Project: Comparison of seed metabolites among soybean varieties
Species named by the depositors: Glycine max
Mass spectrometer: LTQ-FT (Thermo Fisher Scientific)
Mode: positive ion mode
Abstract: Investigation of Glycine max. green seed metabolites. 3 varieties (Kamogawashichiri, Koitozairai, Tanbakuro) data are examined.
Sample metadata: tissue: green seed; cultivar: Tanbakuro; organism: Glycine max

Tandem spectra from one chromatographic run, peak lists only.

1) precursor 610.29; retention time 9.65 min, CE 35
195.14 141
236.21 70
365.23 114
366.37 44
368.24 96
395.33 37
397.23 999
398.32 225
436.23 110
448.28 871
449.31 213
450.27 33
577.33 201
578.28 77

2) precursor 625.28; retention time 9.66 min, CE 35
195.20 35
381.26 108
395.31 148
396.24 40
411.33 82
413.24 557
414.12 105
593.28 138
607.35 999
608.34 335
609.31 44

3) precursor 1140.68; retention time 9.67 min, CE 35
1010.59 49
1011.66 44
1053.66 54
1081.62 999
1082.67 636
1083.70 225
1084.65 96
1111.66 39
1121.74 405
1122.71 217
1123.66 103
1124.62 43

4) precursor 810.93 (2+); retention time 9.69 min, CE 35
665.82 92
666.43 116
680.05 634
681.05 128
722.34 110
723.07 106
728.14 87
736.63 999
737.61 199
788.20 240
1065.55 101
1164.59 233
1165.57 136
1221.61 95

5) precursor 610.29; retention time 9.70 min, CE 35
195.12 142
236.25 92
365.25 134
366.37 65
368.12 124
396.37 84
397.29 999
398.30 294
399.38 43
436.12 142
448.28 999
449.28 267
577.31 206
578.42 77

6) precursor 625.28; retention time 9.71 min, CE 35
194.99 57
381.26 77
395.29 160
396.27 46
411.18 56
413.36 407
414.32 110
561.12 35
593.26 95
594.46 58
607.33 999
608.35 251

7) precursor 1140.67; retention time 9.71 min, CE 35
1010.61 47
1012.69 38
1081.60 999
1082.61 605
1083.67 302
1084.76 87
1121.62 353
1122.71 260
1123.68 75
1124.88 34

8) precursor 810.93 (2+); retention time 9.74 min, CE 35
666.13 195
680.07 576
680.93 160
722.54 130
723.46 78
736.66 999
737.53 183
788.12 169
1065.62 95
1066.65 71
1164.52 165
1165.61 114
1221.67 92
1222.58 71

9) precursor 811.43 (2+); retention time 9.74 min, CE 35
666.09 81
666.94 52
680.09 508
681.01 105
722.67 171
736.60 999
737.58 165
788.06 171
789.14 55
793.26 117
1065.64 59
1164.55 125
1165.54 127
1221.62 79

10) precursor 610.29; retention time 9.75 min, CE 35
195.17 153
236.23 76
365.27 131
366.35 49
368.25 128
396.43 60
397.33 999
398.33 231
436.12 145
448.25 971
449.29 245
450.40 59
577.35 266
578.45 78

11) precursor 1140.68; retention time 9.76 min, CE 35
1010.57 66
1011.70 34
1053.54 45
1054.51 32
1081.63 999
1082.63 651
1083.77 209
1084.78 43
1121.67 404
1122.68 197
1123.68 114

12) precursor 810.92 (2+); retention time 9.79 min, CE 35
666.10 160
680.10 570
681.13 158
722.63 146
727.68 70
728.58 55
736.63 999
737.58 180
788.18 175
1065.56 86
1164.64 194
1165.64 85
1221.62 85
1222.57 52

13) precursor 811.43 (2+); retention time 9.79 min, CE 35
665.83 85
666.67 95
680.11 646
681.17 120
722.49 146
727.85 82
736.62 999
737.60 218
788.22 182
793.21 87
1065.54 103
1164.64 161
1165.64 113
1221.72 84

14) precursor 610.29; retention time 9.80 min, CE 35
195.16 149
236.20 88
365.11 167
366.30 55
368.23 135
396.47 97
397.31 999
398.30 255
436.22 143
448.30 974
449.28 226
450.33 42
577.32 228
578.33 76

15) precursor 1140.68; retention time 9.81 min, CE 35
1010.68 50
1011.63 32
1053.64 71
1081.62 999
1082.67 614
1083.67 226
1084.78 97
1121.58 346
1122.66 272
1123.76 72
1124.92 65

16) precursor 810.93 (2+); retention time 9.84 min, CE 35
666.19 220
680.09 707
681.15 118
722.36 143
723.14 115
727.79 67
736.59 999
737.55 224
788.11 195
1065.67 87
1164.63 210
1165.64 156
1221.65 96
1222.61 84

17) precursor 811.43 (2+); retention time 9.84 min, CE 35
666.06 164
680.11 531
681.13 120
722.33 66
722.97 104
736.64 999
737.62 176
787.87 102
788.50 106
1065.52 70
1164.60 190
1165.58 115
1166.54 50
1221.64 92

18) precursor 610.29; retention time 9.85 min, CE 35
195.13 158
236.30 99
365.30 120
366.35 48
368.23 150
395.33 44
397.25 975
398.44 245
436.19 150
448.27 999
449.37 292
577.32 228
578.41 64
592.41 45

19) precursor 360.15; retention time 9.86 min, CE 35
129.25 107
150.17 102
162.87 85
198.17 84
226.29 150
227.26 366
244.18 332
262.20 498
270.23 151
288.96 140
306.65 82
324.02 112
324.87 999
342.92 902

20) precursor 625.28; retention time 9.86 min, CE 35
195.16 55
381.35 94
395.31 212
396.26 54
411.23 77
413.25 510
414.39 203
432.05 39
450.29 36
591.53 45
593.32 217
607.29 999
608.41 445
609.44 37

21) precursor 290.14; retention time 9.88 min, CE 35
143.11 70
161.12 999
162.12 61
175.13 51
201.09 67
272.23 87

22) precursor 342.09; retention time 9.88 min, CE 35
133.07 124
150.11 999

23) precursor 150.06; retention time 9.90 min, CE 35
104.04 354
133.02 999
134.09 55

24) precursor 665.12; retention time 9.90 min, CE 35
232.17 70
428.07 42
524.05 999
525.07 178
542.03 938
543.04 165
544.07 31

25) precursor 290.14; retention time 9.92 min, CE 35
143.12 76
161.20 999
162.11 70
175.26 49
201.24 44
272.17 83

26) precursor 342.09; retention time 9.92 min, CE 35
133.14 89
150.07 999

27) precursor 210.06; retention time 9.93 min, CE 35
174.97 69
192.98 999
194.03 51

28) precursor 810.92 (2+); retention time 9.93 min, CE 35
665.85 169
666.55 198
680.09 993
680.97 215
722.65 262
736.40 999
737.07 860
787.89 179
788.51 114
793.31 139
1065.55 142
1164.60 267
1165.57 196
1221.57 121

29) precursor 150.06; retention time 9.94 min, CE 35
104.05 354
133.00 999
134.07 55

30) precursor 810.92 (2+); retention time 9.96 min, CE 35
666.12 204
680.07 693
681.07 214
722.67 199
736.62 999
737.55 282
788.18 236
793.12 99
1065.62 102
1066.61 73
1164.62 255
1165.62 147
1166.64 62
1221.74 119
